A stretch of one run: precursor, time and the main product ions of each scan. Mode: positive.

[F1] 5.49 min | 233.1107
|ProductMz|INTENSITY|
|:---|:---|
|151.0255|1.00|
|215.2174|0.42|
|191.1405|0.19|
|144.9909|0.17|
|173.0078|0.10|
|119.0942|0.10|
|174.1043|0.08|
|172.0870|0.07|
|107.0267|0.07|
|132.9842|0.06|

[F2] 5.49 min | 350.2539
|ProductMz|INTENSITY|
|:---|:---|
|171.1201|1.00|
|143.0888|0.15|
|115.0938|0.13|
|133.1045|0.10|
|350.2544|0.08|
|218.1575|0.07|
|135.0838|0.05|
|117.0731|0.02|
|144.1206|0.02|

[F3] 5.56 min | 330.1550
|ProductMz|INTENSITY|
|:---|:---|
|186.1225|1.00|
|268.3264|0.71|
|313.3199|0.48|
|294.1418|0.38|
|270.2708|0.36|
|284.3436|0.32|
|258.1449|0.26|
|255.7957|0.21|
|145.1733|0.21|
|272.2181|0.18|

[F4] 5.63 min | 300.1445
|ProductMz|INTENSITY|
|:---|:---|
|282.3512|1.00|
|283.3116|0.43|
|197.0703|0.13|
|276.7657|0.13|
|273.3361|0.12|
|259.2494|0.09|
|179.1997|0.07|
|226.2767|0.07|
|123.1282|0.06|
|272.3087|0.06|

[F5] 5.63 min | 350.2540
|ProductMz|INTENSITY|
|:---|:---|
|171.1202|1.00|
|143.0889|0.16|
|115.0938|0.13|
|133.1045|0.09|
|350.2546|0.08|
|218.1575|0.07|
|135.0839|0.05|
|117.0732|0.03|
|144.1206|0.02|

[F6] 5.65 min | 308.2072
|ProductMz|INTENSITY|
|:---|:---|
|129.0732|1.00|
|171.1202|0.81|
|308.2067|0.24|
|176.1104|0.19|
|143.0888|0.12|
|115.0938|0.09|
|102.0733|0.08|
|133.1044|0.07|
|218.1573|0.06|
|135.0838|0.04|

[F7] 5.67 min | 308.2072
|ProductMz|INTENSITY|
|:---|:---|
|176.1126|1.00|
|218.1653|0.71|
|171.1497|0.57|
|129.1015|0.40|
|102.0280|0.10|
|290.2461|0.09|
|144.1646|0.03|
|231.1490|0.02|

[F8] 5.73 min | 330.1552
|ProductMz|INTENSITY|
|:---|:---|
|312.3007|1.00|
|311.3283|0.62|
|186.0545|0.36|
|270.2740|0.31|
|294.0475|0.29|
|269.2493|0.26|
|217.9357|0.16|
|301.3632|0.13|
|206.2561|0.13|
|284.2824|0.11|

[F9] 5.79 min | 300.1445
|ProductMz|INTENSITY|
|:---|:---|
|281.7670|1.00|
|283.2717|0.94|
|268.2947|0.29|
|264.1427|0.27|
|242.1625|0.27|
|106.0502|0.19|
|214.2172|0.18|
|240.1613|0.18|
|213.1653|0.14|
|158.0773|0.14|

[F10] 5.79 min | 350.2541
|ProductMz|INTENSITY|
|:---|:---|
|171.1201|1.00|
|143.0889|0.17|
|115.0938|0.14|
|133.1045|0.10|
|350.2543|0.09|
|218.1574|0.07|
|135.0838|0.05|
|117.0731|0.03|
|144.1205|0.02|

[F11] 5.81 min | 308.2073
|ProductMz|INTENSITY|
|:---|:---|
|129.0732|1.00|
|171.1202|0.84|
|308.2068|0.26|
|176.1105|0.22|
|143.0889|0.12|
|115.0938|0.10|
|102.0733|0.07|
|133.1045|0.07|
|218.1575|0.05|
|135.0838|0.04|

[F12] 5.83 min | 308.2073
|ProductMz|INTENSITY|
|:---|:---|
|176.0773|1.00|
|218.1264|0.73|
|171.0737|0.52|
|129.0506|0.46|
|102.1295|0.10|
|290.2424|0.06|
|144.1365|0.04|
|73.0829|0.02|

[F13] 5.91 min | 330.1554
|ProductMz|INTENSITY|
|:---|:---|
|312.3011|1.00|
|186.1313|0.72|
|311.2557|0.38|
|268.3351|0.29|
|271.0132|0.22|
|295.0655|0.21|
|270.1451|0.19|
|313.2816|0.14|
|286.1289|0.14|
|258.0974|0.14|

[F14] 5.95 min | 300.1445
|ProductMz|INTENSITY|
|:---|:---|
|282.3029|1.00|
|268.2751|0.16|
|283.2892|0.15|
|270.2393|0.08|
|290.9294|0.06|
|212.1897|0.05|
|168.0700|0.04|
|213.2340|0.03|
|182.1658|0.03|
|240.2828|0.03|

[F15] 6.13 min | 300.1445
|ProductMz|INTENSITY|
|:---|:---|
|282.2932|1.00|
|283.2845|0.57|
|199.1695|0.41|
|257.2644|0.34|
|241.1819|0.33|
|268.1679|0.31|
|142.8333|0.25|
|251.1312|0.24|
|245.2509|0.22|
|254.2410|0.20|

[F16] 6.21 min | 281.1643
|ProductMz|INTENSITY|
|:---|:---|
|150.0270|1.00|
|151.0282|0.98|
|149.0236|0.69|
|95.0858|0.05|
|221.2634|0.05|
|275.1726|0.04|
|255.8720|0.04|
|152.8392|0.04|
|277.0878|0.03|

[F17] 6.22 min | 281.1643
|ProductMz|INTENSITY|
|:---|:---|
|207.0874|1.00|
|206.0963|0.46|
|205.0980|0.19|
|151.0426|0.13|
|150.0175|0.10|
|263.2406|0.07|
|149.0921|0.05|
|245.2205|0.02|

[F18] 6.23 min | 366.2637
|ProductMz|INTENSITY|
|:---|:---|
|88.0577|1.00|
|279.1421|0.96|
|349.3785|0.25|
|348.4156|0.24|
|330.3910|0.19|
|278.3385|0.10|
|205.1937|0.05|
|338.3774|0.05|
|358.2032|0.05|
|296.3124|0.04|

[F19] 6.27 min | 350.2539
|ProductMz|INTENSITY|
|:---|:---|
|171.1202|1.00|
|143.0889|0.17|
|115.0938|0.14|
|133.1045|0.10|
|350.2545|0.08|
|218.1575|0.07|
|135.0839|0.05|
|117.0731|0.03|

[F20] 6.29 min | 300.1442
|ProductMz|INTENSITY|
|:---|:---|
|282.3469|1.00|
|226.1004|0.29|
|283.2782|0.26|
|268.3163|0.06|
|278.0403|0.03|

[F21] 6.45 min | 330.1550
|ProductMz|INTENSITY|
|:---|:---|
|330.1564|1.00|
|186.0584|0.07|
|145.1046|0.04|
|258.0981|0.01|

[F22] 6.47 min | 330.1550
|ProductMz|INTENSITY|
|:---|:---|
|312.3431|1.00|
|186.1129|0.60|
|311.3545|0.44|
|270.0029|0.38|
|313.2845|0.33|
|272.2171|0.16|
|258.2650|0.14|
|106.1458|0.13|
|253.2985|0.11|
|256.1854|0.10|

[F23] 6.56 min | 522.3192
|ProductMz|INTENSITY|
|:---|:---|
|267.1514|1.00|
|227.2009|0.55|
|311.1779|0.36|
|133.0861|0.33|
|184.0736|0.13|
|505.2935|0.09|
|177.1124|0.09|
|355.2037|0.08|
|199.0523|0.06|
|183.0573|0.06|

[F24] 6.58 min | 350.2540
|ProductMz|INTENSITY|
|:---|:---|
|171.1202|1.00|
|143.0889|0.17|
|115.0938|0.14|
|133.1045|0.10|
|350.2545|0.08|
|218.1575|0.07|
|135.0838|0.05|
|117.0731|0.03|

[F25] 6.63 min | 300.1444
|ProductMz|INTENSITY|
|:---|:---|
|300.1447|1.00|
|165.9779|0.01|

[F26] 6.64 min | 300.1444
|ProductMz|INTENSITY|
|:---|:---|
|283.2144|1.00|
|243.1865|0.31|
|273.3385|0.22|
|247.2660|0.20|
|234.1021|0.19|
|254.0748|0.17|
|127.0213|0.15|
|241.0560|0.13|
|242.1190|0.13|
|183.1604|0.13|

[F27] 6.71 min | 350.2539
|ProductMz|INTENSITY|
|:---|:---|
|171.1202|1.00|
|143.0889|0.17|
|115.0938|0.13|
|133.1045|0.09|
|350.2545|0.09|
|218.1575|0.07|
|135.0838|0.05|
|117.0731|0.03|
|144.1206|0.02|

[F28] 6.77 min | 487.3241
|ProductMz|INTENSITY|
|:---|:---|
|429.1189|1.00|
|371.1589|0.76|
|442.4537|0.66|
|469.4244|0.45|
|470.4002|0.25|
|361.3713|0.21|
|315.2759|0.20|
|478.6592|0.19|
|451.4262|0.19|
|360.3252|0.18|

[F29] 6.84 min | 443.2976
|ProductMz|INTENSITY|
|:---|:---|
|385.2614|1.00|
|425.4615|0.73|
|397.3492|0.57|
|355.4020|0.35|
|356.3343|0.32|
|424.4592|0.23|
|398.3656|0.23|
|407.2094|0.22|
|383.2378|0.21|
|316.1885|0.20|

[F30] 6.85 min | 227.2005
|ProductMz|INTENSITY|
|:---|:---|
|165.0848|1.00|
|209.0456|0.75|
|191.2011|0.36|
|133.0915|0.18|
|181.1289|0.13|
|169.0797|0.13|
|88.9982|0.12|
|139.0888|0.10|
|199.1519|0.10|
|167.1300|0.09|

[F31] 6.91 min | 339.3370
|ProductMz|INTENSITY|
|:---|:---|
|84.0425|1.00|
|321.3297|0.57|
|114.1401|0.20|
|293.2751|0.05|
|297.1821|0.04|
|283.3467|0.04|
|247.3084|0.03|
|280.1938|0.03|
|251.1710|0.03|
|252.2085|0.02|

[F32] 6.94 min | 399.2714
|ProductMz|INTENSITY|
|:---|:---|
|299.1710|1.00|
|199.1312|0.17|
|381.4438|0.14|
|299.8148|0.11|
|255.2700|0.09|
|380.4529|0.05|
|273.2429|0.04|
|272.2174|0.03|
|296.3278|0.03|
|353.4158|0.02|

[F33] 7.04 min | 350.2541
|ProductMz|INTENSITY|
|:---|:---|
|171.0768|1.00|
|218.1528|0.85|
|333.3103|0.12|
|143.0763|0.06|
|144.0888|0.04|
|332.3510|0.03|
|115.1335|0.02|

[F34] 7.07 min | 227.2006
|ProductMz|INTENSITY|
|:---|:---|
|209.1038|1.00|
|165.0172|0.76|
|133.0842|0.28|
|171.1224|0.15|
|167.1982|0.13|
|95.0835|0.13|
|168.2095|0.12|
|181.2165|0.12|
|199.0722|0.11|
|138.9629|0.10|

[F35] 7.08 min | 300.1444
|ProductMz|INTENSITY|
|:---|:---|
|282.3210|1.00|
|283.2527|0.34|
|254.2961|0.18|
|229.0175|0.14|
|259.1329|0.09|
|228.1588|0.07|
|237.1874|0.07|
|258.0929|0.07|
|274.1667|0.06|
|240.1971|0.04|

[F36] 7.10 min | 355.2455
|ProductMz|INTENSITY|
|:---|:---|
|355.2460|1.00|
|229.1912|0.02|
|109.1012|0.01|
|285.0103|0.01|
|336.3265|0.01|

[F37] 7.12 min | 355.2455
|ProductMz|INTENSITY|
|:---|:---|
|229.2034|1.00|
|337.2835|0.33|
|295.2796|0.09|
|281.3076|0.06|
|299.3271|0.06|
|245.2898|0.06|
|296.6861|0.05|
|255.1837|0.05|
|268.2357|0.04|
|267.1186|0.04|

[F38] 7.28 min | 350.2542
|ProductMz|INTENSITY|
|:---|:---|
|171.1201|1.00|
|143.0889|0.17|
|115.0938|0.14|
|133.1045|0.10|
|350.2544|0.09|
|218.1574|0.08|
|135.0838|0.05|
|117.0731|0.03|
|144.1205|0.02|

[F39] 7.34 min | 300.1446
|ProductMz|INTENSITY|
|:---|:---|
|282.2148|1.00|
|283.2906|0.45|
|268.2033|0.24|
|240.1537|0.15|
|212.1973|0.12|
|258.3124|0.10|
|194.1080|0.08|
|238.8526|0.07|
|207.2031|0.07|
|254.3152|0.07|

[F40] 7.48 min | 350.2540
|ProductMz|INTENSITY|
|:---|:---|
|171.1202|1.00|
|143.0889|0.18|
|115.0938|0.14|
|133.1045|0.10|
|350.2545|0.09|
|218.1575|0.08|
|135.0838|0.06|
|117.0731|0.03|
|144.1205|0.02|

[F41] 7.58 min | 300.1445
|ProductMz|INTENSITY|
|:---|:---|
|258.2500|1.00|
|268.2364|0.90|
|264.2738|0.73|
|277.1001|0.48|
|141.9761|0.45|
|281.2340|0.45|
|253.2624|0.33|
|111.0549|0.30|
|259.1227|0.27|
|169.2159|0.21|

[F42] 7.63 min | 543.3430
|ProductMz|INTENSITY|
|:---|:---|
|534.9639|1.00|
|485.3953|0.55|
|525.4100|0.49|
|283.2942|0.30|
|526.4759|0.25|
|215.1088|0.24|
|443.3324|0.16|
|500.5685|0.16|
|357.1712|0.15|
|483.3279|0.15|

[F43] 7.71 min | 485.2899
|ProductMz|INTENSITY|
|:---|:---|
|133.0730|1.00|
|351.2593|0.33|
|169.0496|0.16|
|333.2301|0.13|
|147.0721|0.11|
|335.2571|0.09|
|187.0964|0.06|
|467.3266|0.06|
|359.2388|0.06|
|139.0336|0.04|

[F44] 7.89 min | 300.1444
|ProductMz|INTENSITY|
|:---|:---|
|282.3256|1.00|
|283.3000|0.41|
|284.1429|0.18|
|258.2184|0.14|
|255.2585|0.12|
|226.2396|0.10|
|240.3016|0.09|
|273.2681|0.08|
|187.1736|0.07|
|244.2845|0.07|

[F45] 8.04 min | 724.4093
|ProductMz|INTENSITY|
|:---|:---|
|637.3617|1.00|
|707.6218|0.39|
|638.4465|0.27|
|706.6323|0.22|
|688.2807|0.11|
|648.7679|0.10|
|581.4420|0.04|
|605.6972|0.04|
|666.9327|0.04|
|666.1830|0.04|

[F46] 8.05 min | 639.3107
|ProductMz|INTENSITY|
|:---|:---|
|583.2495|1.00|
|582.2471|0.37|
|527.1866|0.35|
|526.1843|0.21|
|639.3134|0.13|
|394.0900|0.10|
|395.0919|0.07|
|393.0862|0.07|
|525.1816|0.05|
|337.0240|0.04|

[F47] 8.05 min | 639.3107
|ProductMz|INTENSITY|
|:---|:---|
|582.4447|1.00|
|583.3029|0.88|
|581.5826|0.18|
|584.1165|0.05|
|526.2892|0.04|
|527.2633|0.03|

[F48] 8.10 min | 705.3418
|ProductMz|INTENSITY|
|:---|:---|
|646.5274|1.00|
|645.3931|0.40|
|687.3790|0.36|
|647.5148|0.23|
|371.3317|0.19|
|673.5045|0.18|
|587.0842|0.16|
|669.3387|0.15|
|291.2148|0.12|
|688.6696|0.12|

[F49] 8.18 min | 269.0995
|ProductMz|INTENSITY|
|:---|:---|
|251.1982|1.00|
|185.1682|0.12|
|233.1331|0.11|
|237.1957|0.09|
|241.2785|0.09|
|252.0371|0.08|
|109.1253|0.08|
|155.1247|0.07|
|238.9606|0.06|
|243.2968|0.06|

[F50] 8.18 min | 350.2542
|ProductMz|INTENSITY|
|:---|:---|
|171.1201|1.00|
|143.0889|0.17|
|115.0938|0.13|
|133.1045|0.10|
|350.2544|0.08|
|218.1575|0.07|
|135.0838|0.05|
|117.0731|0.03|
|144.1205|0.02|

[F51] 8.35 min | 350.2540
|ProductMz|INTENSITY|
|:---|:---|
|171.1201|1.00|
|143.0889|0.17|
|115.0938|0.13|
|133.1045|0.10|
|350.2545|0.09|
|218.1574|0.07|
|135.0838|0.05|
|117.0731|0.02|
|144.1205|0.02|

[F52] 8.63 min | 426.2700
|ProductMz|INTENSITY|
|:---|:---|
|303.1875|1.00|
|302.1945|0.85|
|226.1228|0.35|
|227.1153|0.20|
|301.1996|0.18|
|225.1419|0.16|
|105.0521|0.09|
|331.2684|0.08|
|106.0608|0.07|
|330.2843|0.05|

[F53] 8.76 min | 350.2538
|ProductMz|INTENSITY|
|:---|:---|
|171.1202|1.00|
|143.0889|0.17|
|115.0938|0.14|
|133.1045|0.10|
|350.2546|0.09|
|218.1575|0.07|
|135.0839|0.05|
|117.0731|0.03|
|144.1206|0.02|

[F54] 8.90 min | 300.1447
|ProductMz|INTENSITY|
|:---|:---|
|282.2751|1.00|
|283.3167|0.41|
|226.2811|0.13|
|241.2636|0.11|
|258.2411|0.09|
|242.2194|0.07|
|212.1709|0.05|
|259.1936|0.05|
|272.3411|0.04|
|242.9393|0.03|

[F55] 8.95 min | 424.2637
|ProductMz|INTENSITY|
|:---|:---|
|301.1442|1.00|
|225.1013|0.34|
|407.3549|0.26|
|329.2369|0.07|
|406.4293|0.06|
|105.0520|0.05|
|301.7503|0.04|

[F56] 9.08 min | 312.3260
|ProductMz|INTENSITY|
|:---|:---|
|312.3295|1.00|
|294.2776|0.67|
|295.3337|0.21|
|276.2308|0.09|
|252.8539|0.07|
|225.2669|0.06|
|88.0829|0.06|
|259.1966|0.03|
|257.1815|0.03|
|154.1353|0.03|

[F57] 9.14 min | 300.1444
|ProductMz|INTENSITY|
|:---|:---|
|283.3080|1.00|
|240.1973|0.14|
|226.1982|0.09|
|258.2923|0.08|
|270.0935|0.07|
|212.1216|0.04|
|245.2330|0.04|
|106.1111|0.04|
|229.7777|0.03|
|188.1496|0.03|

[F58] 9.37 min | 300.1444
|ProductMz|INTENSITY|
|:---|:---|
|282.2973|1.00|
|283.3327|0.54|
|159.1659|0.20|
|240.2444|0.12|
|237.1785|0.08|
|225.2616|0.06|
|268.3110|0.06|
|254.1436|0.06|
|236.2573|0.05|
|258.0226|0.05|

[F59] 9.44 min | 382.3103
|ProductMz|INTENSITY|
|:---|:---|
|300.2530|1.00|
|364.3102|0.38|
|301.3035|0.14|
|365.4109|0.11|
|322.2224|0.10|
|255.3183|0.08|
|323.3135|0.07|
|340.3430|0.07|
|173.1138|0.07|
|327.2187|0.07|

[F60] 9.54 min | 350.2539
|ProductMz|INTENSITY|
|:---|:---|
|171.1201|1.00|
|143.0889|0.17|
|115.0938|0.13|
|133.1044|0.10|
|350.2544|0.09|
|218.1574|0.07|
|135.0838|0.05|
|117.0730|0.03|
|144.1206|0.02|

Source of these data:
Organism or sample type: Homo sapiens
Instrument: LTQ Orbitrap Velos
Method: positive ion mode lipidomics, LC-MS/MS
Strain: HEK293T cell line
Genotype: ZIKV NS4B expression
Material: cultured cells (lipid extract)
Project: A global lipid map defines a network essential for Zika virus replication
